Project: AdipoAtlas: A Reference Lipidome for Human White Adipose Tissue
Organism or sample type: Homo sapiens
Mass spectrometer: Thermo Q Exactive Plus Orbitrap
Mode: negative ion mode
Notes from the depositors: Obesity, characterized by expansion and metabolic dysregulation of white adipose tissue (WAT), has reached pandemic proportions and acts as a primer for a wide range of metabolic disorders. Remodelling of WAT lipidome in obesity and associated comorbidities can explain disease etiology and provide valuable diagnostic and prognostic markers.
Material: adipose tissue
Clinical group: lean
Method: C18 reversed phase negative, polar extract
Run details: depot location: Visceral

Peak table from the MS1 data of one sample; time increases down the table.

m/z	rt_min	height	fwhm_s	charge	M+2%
323.909	0.96	3.1e5	3	-	-
354.849	0.96	2.4e5	4	-	-
772.802	0.96	2.4e5	5	1	56
146.966	0.96	2.3e5	7	-	-
121.944	0.96	2.2e5	4	-	-
492.821	0.96	2.1e5	3	-	-
558.811	0.96	2.1e5	4	-	-
157.872	0.96	2.1e5	3	-	-
560.808	0.96	2.0e5	3	-	-
422.836	0.96	1.8e5	4	-	-
424.833	0.96	1.8e5	4	-	-
160.915	0.96	1.4e5	4	-	-
220.871	0.96	1.4e5	4	-	-
232.897	0.96	1.3e5	4	-	-
696.783	0.96	1.3e5	4	-	-
218.874	0.96	1.3e5	4	-	-
255.922	0.96	1.1e5	5	-	-
694.786	0.96	1.1e5	6	-	-
174.899	0.96	1.1e5	3	-	-
908.777	0.96	1.0e5	7	-	-
211.018	0.96	1.0e5	9	-	-
494.818	0.96	9.6e4	3	-	-
595.859	0.96	9.3e4	4	-	-
842.786	0.96	8.9e4	7	-	-
124.991	0.96	7.4e4	5	-	-
140.968	0.96	7.4e4	6	-	-
276.833	0.96	7.3e4	4	-	-
482.792	0.96	7.1e4	3	-	-
315.990	0.96	6.4e4	5	-	-
393.894	0.96	6.4e4	7	-	-
981.779	0.96	6.0e4	4	-	-
358.843	0.96	5.9e4	3	-	-
811.810	0.96	5.9e4	7	-	-
1112.737	0.96	5.8e4	6	-	-
630.792	0.96	5.3e4	5	-	-
832.758	0.96	5.3e4	5	-	-
163.043	0.96	5.0e4	10	-	-
880.796	0.96	4.9e4	9	-	-
381.868	0.96	4.8e4	4	-	-
739.807	0.96	4.7e4	4	-	-
